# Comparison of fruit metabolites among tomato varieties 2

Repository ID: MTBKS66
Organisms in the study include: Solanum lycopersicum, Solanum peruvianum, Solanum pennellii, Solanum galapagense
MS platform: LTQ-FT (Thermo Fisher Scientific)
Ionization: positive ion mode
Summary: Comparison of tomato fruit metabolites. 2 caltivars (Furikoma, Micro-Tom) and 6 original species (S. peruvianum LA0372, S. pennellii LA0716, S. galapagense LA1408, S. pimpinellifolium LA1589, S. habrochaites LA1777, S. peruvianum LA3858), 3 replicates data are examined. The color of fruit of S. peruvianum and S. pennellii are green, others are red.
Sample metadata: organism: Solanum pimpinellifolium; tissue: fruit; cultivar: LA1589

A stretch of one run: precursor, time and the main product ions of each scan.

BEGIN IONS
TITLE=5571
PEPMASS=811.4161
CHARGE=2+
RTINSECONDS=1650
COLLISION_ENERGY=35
308.242 23
456.327 21
666.245 122
666.996 53
680.249 485
681.009 134
722.791 112
723.513 54
728.102 68
736.778 999
737.495 378
788.349 140
789.021 101
793.188 39
794.010 89
802.294 37
994.434 22
995.405 38
1065.407 30
1066.523 73
1164.450 81
1165.486 171
1166.577 72
1221.558 29
1222.565 78
1223.563 26
END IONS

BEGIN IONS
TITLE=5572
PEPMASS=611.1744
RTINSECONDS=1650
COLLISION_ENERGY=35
174.142 21
195.060 139
196.153 66
224.105 24
236.167 74
237.213 40
365.321 59
366.251 108
367.251 31
368.207 55
369.216 102
381.243 23
397.219 408
398.239 999
399.245 196
414.313 23
435.160 26
436.196 71
437.154 141
438.305 28
448.194 412
449.182 984
450.275 231
578.231 310
579.290 96
592.338 33
593.227 47
END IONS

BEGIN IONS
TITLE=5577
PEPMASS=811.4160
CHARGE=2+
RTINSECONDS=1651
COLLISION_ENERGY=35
308.149 23
666.254 126
667.048 32
680.359 628
681.398 46
722.497 30
723.128 137
728.049 39
736.831 999
737.530 289
788.515 226
793.609 68
794.474 24
802.067 35
994.404 30
995.399 38
1065.426 34
1066.489 73
1067.386 25
1164.494 86
1165.508 198
1166.595 60
1221.508 39
1222.604 92
1223.670 27
1359.514 24
END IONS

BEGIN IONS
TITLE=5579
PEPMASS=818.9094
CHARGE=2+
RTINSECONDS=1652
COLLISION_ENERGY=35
455.209 63
472.201 68
665.777 78
666.544 61
680.084 441
680.967 50
722.340 82
723.073 52
736.570 589
737.535 54
744.549 133
777.806 247
778.558 180
786.611 999
787.555 146
796.150 64
800.687 94
801.550 171
808.312 54
994.618 112
1065.501 115
1066.467 87
1164.538 301
1165.596 213
1221.486 115
1222.473 80
1358.545 55
1359.694 61
END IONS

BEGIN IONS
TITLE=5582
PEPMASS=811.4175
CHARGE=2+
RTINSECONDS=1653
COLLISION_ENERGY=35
308.253 22
538.388 20
666.215 138
667.044 33
671.619 35
680.207 485
681.003 169
722.967 245
727.798 48
728.579 34
736.752 999
737.517 358
788.601 324
793.699 120
794.687 34
801.715 28
995.449 48
1065.449 52
1066.465 82
1164.742 115
1165.629 194
1166.466 59
1222.476 102
1223.553 29
END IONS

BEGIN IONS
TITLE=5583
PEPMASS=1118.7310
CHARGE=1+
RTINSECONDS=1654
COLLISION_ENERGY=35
469.033 445
672.386 487
705.199 693
749.677 184
776.260 629
785.141 999
794.564 78
818.195 251
828.382 62
902.601 194
912.379 135
919.843 443
956.340 510
962.588 101
1054.747 468
1074.532 142
1082.554 178
END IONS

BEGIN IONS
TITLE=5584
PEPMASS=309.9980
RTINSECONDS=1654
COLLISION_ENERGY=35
114.141 21
174.986 30
177.047 51
202.011 106
203.920 168
208.084 54
209.174 44
210.185 22
211.103 25
225.123 22
239.976 25
244.095 263
245.159 43
246.063 550
247.165 86
267.883 374
281.956 999
291.265 27
300.273 37
END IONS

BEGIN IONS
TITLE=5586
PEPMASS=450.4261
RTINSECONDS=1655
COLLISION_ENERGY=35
131.829 146
154.968 164
169.034 199
184.136 159
212.233 273
274.757 549
283.149 327
299.363 286
304.025 187
309.140 133
330.259 240
345.132 258
359.863 545
362.950 218
371.227 139
378.069 285
394.315 226
406.008 308
409.225 885
409.941 199
416.298 227
419.143 275
428.263 380
430.781 999
432.183 381
433.410 214
441.367 346
442.219 725
END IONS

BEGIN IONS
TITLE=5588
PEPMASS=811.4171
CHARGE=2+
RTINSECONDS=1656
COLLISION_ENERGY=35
666.190 105
666.902 39
680.268 384
680.978 125
722.825 101
723.478 50
728.065 64
736.963 999
737.895 50
788.345 145
788.996 64
793.707 86
802.084 48
995.453 32
1065.435 31
1066.517 64
1067.541 23
1164.567 87
1165.554 139
1166.509 38
1221.582 27
1222.498 72
1223.511 24
END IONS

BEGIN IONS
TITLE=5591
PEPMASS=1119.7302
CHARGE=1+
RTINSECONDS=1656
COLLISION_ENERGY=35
396.200 40
463.532 65
654.987 137
686.865 349
706.765 115
733.674 166
777.239 99
795.309 999
828.240 123
883.947 55
909.380 111
913.183 147
940.183 137
957.155 789
966.888 79
1021.885 115
1038.275 121
1054.573 286
1083.406 255
1101.352 473
END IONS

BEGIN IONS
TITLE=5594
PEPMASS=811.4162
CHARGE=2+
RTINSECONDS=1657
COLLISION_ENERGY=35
666.241 103
666.956 36
680.024 180
680.658 350
722.740 87
723.376 53
728.052 31
736.981 999
788.277 132
789.042 56
793.286 24
793.933 64
802.135 38
994.365 28
995.510 35
1065.526 41
1066.412 53
1164.468 54
1165.472 118
1166.537 52
1221.498 25
1222.521 66
1223.618 31
END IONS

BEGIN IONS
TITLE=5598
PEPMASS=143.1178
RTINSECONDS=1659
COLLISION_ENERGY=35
71.052 30
97.127 67
102.080 173
107.109 42
125.030 999
134.147 44
END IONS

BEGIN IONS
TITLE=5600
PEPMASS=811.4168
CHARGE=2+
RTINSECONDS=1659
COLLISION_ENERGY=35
657.934 21
666.211 95
666.963 32
671.528 27
680.273 429
681.024 98
722.807 110
723.574 28
728.408 30
736.892 999
737.977 35
788.351 118
789.027 69
793.706 99
801.833 20
994.480 27
995.420 33
1065.509 36
1066.513 73
1164.536 70
1165.514 135
1166.506 51
1221.409 33
1222.507 54
1223.461 21
END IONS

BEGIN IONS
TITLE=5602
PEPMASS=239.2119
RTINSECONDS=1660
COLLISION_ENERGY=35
77.085 106
89.070 22
91.050 39
133.044 999
135.100 64
142.152 41
142.954 47
145.076 48
159.164 72
165.187 104
169.053 94
175.185 80
177.212 103
179.051 117
181.786 43
184.901 38
193.247 69
194.158 57
195.150 127
197.893 526
202.908 226
208.264 220
210.020 73
218.207 75
221.130 724
222.791 164
224.222 122
END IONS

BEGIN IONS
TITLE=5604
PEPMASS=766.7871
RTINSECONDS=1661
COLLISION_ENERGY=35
246.232 330
289.140 92
289.825 78
389.270 149
467.246 80
468.837 127
483.028 563
483.658 149
484.440 340
501.049 141
553.305 308
568.130 171
574.886 150
603.004 114
604.304 339
608.203 148
620.959 241
624.847 115
648.336 331
676.186 329
686.269 164
723.281 149
727.710 98
730.327 370
731.504 104
736.526 296
748.303 999
752.807 219
END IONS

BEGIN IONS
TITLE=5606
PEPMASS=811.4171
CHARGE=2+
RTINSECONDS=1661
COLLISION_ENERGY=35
308.206 22
666.245 117
667.101 27
680.241 352
680.997 113
722.919 127
727.744 39
728.425 22
736.917 999
737.965 40
788.325 135
788.996 58
793.689 83
802.140 34
995.483 32
1065.427 37
1066.443 63
1164.477 65
1165.487 135
1166.534 41
1221.619 32
1222.452 57
1223.441 25
END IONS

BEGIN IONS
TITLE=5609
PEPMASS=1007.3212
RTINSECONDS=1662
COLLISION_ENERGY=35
404.939 666
452.274 499
541.926 370
564.439 303
570.278 396
577.183 326
602.682 342
604.682 640
612.140 300
662.862 326
664.479 564
681.010 999
682.279 463
695.412 462
703.294 623
726.309 337
734.800 417
808.349 310
826.449 894
843.210 390
844.211 839
845.201 947
918.612 936
952.808 315
960.998 401
970.562 402
988.362 950
989.145 411
END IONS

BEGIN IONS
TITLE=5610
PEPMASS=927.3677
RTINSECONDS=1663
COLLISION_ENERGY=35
695.162 26
721.268 75
739.130 74
757.249 176
772.283 79
789.182 33
804.228 103
877.238 164
895.181 999
END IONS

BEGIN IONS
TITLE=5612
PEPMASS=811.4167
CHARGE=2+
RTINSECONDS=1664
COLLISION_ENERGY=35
308.229 25
666.259 195
666.964 52
680.230 632
680.986 147
682.227 23
722.748 124
723.603 60
728.114 101
736.747 999
737.512 488
788.295 192
788.988 57
793.747 148
794.577 33
802.121 58
994.385 34
995.364 42
1065.473 44
1066.536 88
1067.603 37
1164.560 87
1165.545 241
1166.517 71
1221.461 31
1222.536 124
1223.560 27
1359.473 32
END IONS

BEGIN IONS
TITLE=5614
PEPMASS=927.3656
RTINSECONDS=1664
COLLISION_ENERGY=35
634.275 24
695.229 20
721.205 100
739.255 63
756.673 40
757.296 209
772.102 95
774.484 21
789.295 31
804.144 104
877.309 201
895.136 999
END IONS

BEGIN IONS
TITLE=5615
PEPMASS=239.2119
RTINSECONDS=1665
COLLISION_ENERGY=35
87.106 39
89.046 60
122.101 35
122.891 240
125.071 170
131.035 97
133.091 240
140.061 37
142.940 100
152.107 102
154.970 64
166.964 130
169.161 116
175.194 50
183.089 179
184.235 68
193.248 99
194.177 74
197.012 54
198.095 134
203.991 72
208.140 55
209.217 55
211.151 191
221.209 999
222.104 54
224.267 38
230.156 121
END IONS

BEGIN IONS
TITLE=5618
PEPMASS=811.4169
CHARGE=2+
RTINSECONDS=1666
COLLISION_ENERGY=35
308.291 26
666.268 154
667.146 41
679.763 118
680.501 541
681.444 28
722.340 25
723.153 118
727.782 34
728.590 47
736.787 999
737.495 353
788.504 246
793.775 104
795.007 20
802.081 30
995.393 50
1065.405 38
1066.406 76
1164.551 79
1165.500 173
1166.563 46
1221.446 44
1222.502 69
1223.526 39
END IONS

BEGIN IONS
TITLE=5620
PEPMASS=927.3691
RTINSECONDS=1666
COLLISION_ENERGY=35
634.184 27
695.149 22
721.266 61
739.258 79
757.213 171
772.220 70
789.141 30
804.306 77
877.387 168
895.189 999
909.251 28
END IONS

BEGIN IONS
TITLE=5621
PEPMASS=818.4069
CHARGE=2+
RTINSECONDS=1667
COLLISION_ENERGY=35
308.135 42
455.224 46
472.330 76
571.286 49
642.326 44
665.880 113
666.517 86
679.971 531
687.720 62
722.633 55
736.519 743
744.411 107
778.001 499
786.594 999
800.701 111
801.422 119
808.544 68
994.520 106
995.465 38
1065.419 160
1066.649 61
1164.576 386
1165.699 155
1180.451 45
1221.513 153
1222.475 59
1358.521 91
1359.555 35
END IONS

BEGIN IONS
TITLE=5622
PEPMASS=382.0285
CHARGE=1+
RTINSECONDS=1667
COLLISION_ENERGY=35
313.930 999
END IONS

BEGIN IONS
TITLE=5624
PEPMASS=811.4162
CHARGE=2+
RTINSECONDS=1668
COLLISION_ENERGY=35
456.201 23
665.819 28
666.455 104
671.503 29
679.979 156
680.683 353
722.981 112
727.811 24
728.549 32
736.904 999
737.904 49
788.331 121
789.028 62
793.646 80
994.484 22
995.442 33
1065.590 34
1066.495 59
1164.641 75
1165.600 181
1166.603 39
1221.515 38
1222.455 50
1223.462 28
END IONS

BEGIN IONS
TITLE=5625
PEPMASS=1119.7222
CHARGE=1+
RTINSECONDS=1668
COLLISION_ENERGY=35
638.403 26
674.568 34
713.353 36
714.269 24
772.724 24
777.374 53
795.197 606
819.488 89
828.146 26
921.324 61
957.133 999
981.280 55
1019.140 27
1075.567 33
1083.445 100
1087.280 33
1101.330 34
END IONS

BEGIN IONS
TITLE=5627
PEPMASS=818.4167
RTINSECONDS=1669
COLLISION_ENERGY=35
308.301 55
396.271 20
455.247 34
472.202 72
478.307 23
554.192 22
571.285 55
642.146 61
666.056 161
674.119 23
680.099 531
681.324 27
687.771 93
688.436 55
722.653 201
727.885 36
730.661 37
736.481 759
743.710 34
744.539 164
764.239 24
777.814 359
778.487 105
786.611 999
787.460 22
801.180 143
808.496 60
END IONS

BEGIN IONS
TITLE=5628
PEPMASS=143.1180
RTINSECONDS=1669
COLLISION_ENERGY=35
97.122 104
99.029 24
102.061 238
107.125 54
115.089 44
120.037 22
125.092 999
133.941 34
END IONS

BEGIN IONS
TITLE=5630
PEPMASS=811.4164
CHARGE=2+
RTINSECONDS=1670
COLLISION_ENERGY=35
308.360 22
658.036 24
666.215 101
666.927 27
680.241 487
680.965 165
722.824 142
723.510 39
727.856 51
728.669 36
736.328 118
736.981 999
737.926 53
788.514 215
793.605 84
794.369 25
802.114 44
995.346 30
1065.574 46
1066.477 49
1164.598 106
1165.533 149
1166.525 48
1221.665 36
1222.566 78
1223.568 28
END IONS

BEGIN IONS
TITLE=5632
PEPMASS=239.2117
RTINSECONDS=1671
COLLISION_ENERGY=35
89.050 199
93.094 227
97.126 125
108.983 86
110.039 175
112.005 91
115.123 89
117.092 196
119.035 157
127.089 457
136.153 120
137.025 370
139.141 275
142.017 76
167.096 300
168.153 73
174.161 331
176.159 147
193.171 453
194.964 317
197.119 652
204.215 99
208.181 145
211.225 796
212.104 229
221.139 999
222.060 189
224.132 427
END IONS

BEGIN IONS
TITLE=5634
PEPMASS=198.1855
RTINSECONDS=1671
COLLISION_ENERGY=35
60.011 33
69.102 521
69.930 24
72.100 195
79.114 212
81.116 493
82.071 32
83.064 927
84.093 63
86.050 341
90.988 29
97.091 999
99.119 30
107.091 686
109.145 116
110.122 41
111.065 386
114.007 372
116.054 21
123.123 49
135.083 157
137.017 36
138.071 60
163.138 211
169.949 28
180.159 170
END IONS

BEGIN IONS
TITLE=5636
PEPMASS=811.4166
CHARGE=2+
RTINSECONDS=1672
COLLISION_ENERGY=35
308.215 33
666.232 166
667.085 54
671.631 40
680.225 456
680.937 209
722.821 153
723.487 55
728.163 70
736.758 999
737.502 348
788.341 181
789.016 111
793.103 49
794.020 83
802.085 50
994.405 32
995.462 32
1065.510 48
1066.519 86
1067.529 33
1164.450 104
1165.489 215
1166.509 67
1221.432 39
1222.569 85
1223.587 26
1359.572 24
END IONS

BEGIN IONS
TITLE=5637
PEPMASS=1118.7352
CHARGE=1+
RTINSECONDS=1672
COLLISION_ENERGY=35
380.122 84
669.139 60
705.504 53
715.599 215
727.332 49
765.804 29
776.175 98
781.429 33
793.549 27
794.388 986
881.516 100
884.460 109
901.187 118
920.425 20
932.957 256
956.245 999
977.650 52
1059.609 54
1073.820 240
1100.378 126
END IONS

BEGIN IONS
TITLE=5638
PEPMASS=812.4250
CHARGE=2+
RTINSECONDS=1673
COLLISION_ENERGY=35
666.620 77
667.454 94
680.602 281
681.397 280
723.145 64
724.150 89
728.140 30
729.155 46
736.758 217
737.832 999
789.327 173
789.966 31
794.325 58
794.970 61
803.087 54
995.454 24
996.585 32
1066.508 27
1067.456 40
1068.389 41
1164.426 30
1165.497 73
1166.538 101
1167.531 88
1223.539 39
1224.575 41
END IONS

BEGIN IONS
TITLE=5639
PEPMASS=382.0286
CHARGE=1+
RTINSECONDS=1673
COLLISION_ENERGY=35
313.939 999
END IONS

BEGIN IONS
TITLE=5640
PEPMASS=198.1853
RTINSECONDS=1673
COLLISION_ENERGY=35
65.056 39
66.999 434
69.103 966
71.057 143
77.097 57
85.099 300
90.940 94
96.039 116
98.098 67
100.102 852
111.103 999
112.086 21
114.083 670
123.141 96
125.094 447
128.067 405
137.072 43
151.968 111
152.942 27
154.199 205
157.097 47
163.179 361
170.104 84
180.094 589
END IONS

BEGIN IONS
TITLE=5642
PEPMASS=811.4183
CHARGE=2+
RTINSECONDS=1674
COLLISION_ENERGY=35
308.096 25
666.576 100
680.372 501
681.403 27
723.032 147
727.785 25
728.650 27
736.836 999
737.552 223
788.518 204
793.416 36
794.065 65
802.216 43
994.549 24
995.410 51
1065.377 38
1066.532 57
1067.501 21
1164.503 75
1165.555 192
1166.645 39
1221.441 38
1222.494 62
1223.523 23
END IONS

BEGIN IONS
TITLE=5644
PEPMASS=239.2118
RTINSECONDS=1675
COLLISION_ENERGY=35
77.022 129
88.946 226
125.010 127
131.153 193
133.120 470
143.152 180
151.064 190
153.136 656
155.066 541
157.145 176
167.920 230
169.189 366
171.107 583
185.149 224
193.048 513
194.241 353
195.145 559
198.184 571
203.066 206
203.846 471
208.025 156
211.208 999
215.941 134
218.987 468
221.145 845
221.970 325
222.938 334
233.059 233
END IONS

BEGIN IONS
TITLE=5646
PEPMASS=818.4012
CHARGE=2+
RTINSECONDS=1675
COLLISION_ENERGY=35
308.317 42
415.034 38
472.422 93
571.335 63
642.246 62
666.063 190
679.981 564
687.723 73
722.644 204
727.819 78
736.478 798
744.483 184
777.839 405
778.468 178
786.600 999
795.914 59
800.681 113
801.406 121
808.416 40
994.467 132
1065.417 216
1066.511 58
1164.487 379
1165.549 180
1221.541 172
1222.437 85
1358.584 91
1359.566 82
END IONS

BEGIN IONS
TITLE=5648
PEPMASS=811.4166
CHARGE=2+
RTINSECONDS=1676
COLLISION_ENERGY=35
308.241 25
538.420 23
555.266 21
666.196 175
666.972 68
680.276 494
680.963 178
722.819 146
723.489 56
728.107 53
736.773 999
737.450 385
788.508 280
789.485 21
793.416 40
794.186 72
802.110 43
994.569 31
995.434 36
1065.486 50
1066.566 62
1067.489 22
1164.531 98
1165.539 207
1166.515 66
1221.460 37
1222.434 94
1223.571 26
END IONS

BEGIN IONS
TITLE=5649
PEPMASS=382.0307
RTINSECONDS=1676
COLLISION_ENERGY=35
313.957 999
END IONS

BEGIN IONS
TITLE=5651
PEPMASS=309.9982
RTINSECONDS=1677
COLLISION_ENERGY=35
174.993 23
176.991 55
180.102 32
202.031 99
204.010 179
208.101 44
209.182 56
210.087 37
211.141 34
218.097 25
239.974 24
243.995 271
245.230 79
246.053 524
247.049 80
267.940 386
281.989 999
292.159 25
END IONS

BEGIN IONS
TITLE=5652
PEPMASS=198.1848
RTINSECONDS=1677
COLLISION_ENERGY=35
71.088 100
83.073 999
87.993 46
91.100 27
93.030 366
96.064 60
97.132 874
100.107 248
109.145 87
110.061 69
111.089 376
124.084 81
128.067 275
135.180 172
139.165 46
154.101 40
155.151 24
156.199 131
156.965 22
163.198 171
175.044 24
180.143 218
181.066 87
END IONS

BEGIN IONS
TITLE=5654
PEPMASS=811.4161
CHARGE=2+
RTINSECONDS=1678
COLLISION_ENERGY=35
439.142 22
665.714 35
666.331 118
667.092 26
671.661 25
680.253 533
681.002 155
714.458 27
722.950 137
727.726 45
728.628 26
736.831 999
737.502 253
788.505 200
793.177 42
793.984 79
802.138 52
994.476 25
995.452 32
1065.429 49
1066.490 73
1067.586 29
1164.663 76
1165.545 163
1166.421 73
1221.575 26
1222.487 83
1223.509 32
END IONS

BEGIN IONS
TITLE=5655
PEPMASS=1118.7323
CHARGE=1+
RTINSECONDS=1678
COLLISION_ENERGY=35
389.453 267
635.512 374
644.578 382
682.525 484
776.470 702
792.033 233
794.373 473
806.119 316
822.582 121
829.651 509
912.850 83
938.467 279
956.152 487
986.923 999
989.773 258
1086.346 217
END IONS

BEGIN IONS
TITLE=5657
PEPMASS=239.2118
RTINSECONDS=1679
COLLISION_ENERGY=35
76.980 80
88.965 90
121.132 93
136.985 62
139.148 113
143.173 57
146.978 163
151.193 72
159.191 73
169.145 72
170.008 219
174.064 120
175.032 149
179.137 83
193.024 950
196.161 212
198.157 266
199.241 106
201.964 140
203.105 609
211.102 999
220.982 459
END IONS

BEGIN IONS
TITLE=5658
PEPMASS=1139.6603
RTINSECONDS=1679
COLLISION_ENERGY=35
1010.572 46
1053.463 35
1081.507 999
1082.552 21
1111.669 23
1121.530 363
END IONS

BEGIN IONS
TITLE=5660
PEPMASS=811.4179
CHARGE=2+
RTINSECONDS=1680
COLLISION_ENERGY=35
308.180 20
666.194 123
666.836 53
680.297 402
681.026 91
722.386 22
723.026 105
728.180 41
736.912 999
737.917 56
788.336 133
789.041 81
793.583 81
794.507 31
802.125 22
994.482 21
995.543 36
1065.465 26
1066.503 77
1164.541 68
1165.490 133
1166.499 52
1222.543 66
1223.651 34
1359.587 20
END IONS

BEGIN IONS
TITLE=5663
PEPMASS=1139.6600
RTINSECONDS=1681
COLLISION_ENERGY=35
1010.448 37
1053.576 23
1081.559 999
1082.606 32
1111.601 29
1121.549 406
END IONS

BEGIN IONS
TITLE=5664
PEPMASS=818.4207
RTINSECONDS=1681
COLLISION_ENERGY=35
308.166 30
441.957 31
455.271 37
472.289 55
571.321 36
642.275 26
666.032 149
671.754 21
680.022 444
681.307 35
687.803 76
714.442 31
722.705 110
727.522 49
730.597 23
736.242 345
736.968 263
744.320 71
744.982 48
764.518 23
777.806 346
778.497 123
786.579 999
787.748 25
796.503 23
800.787 94
801.469 106
808.362 58
END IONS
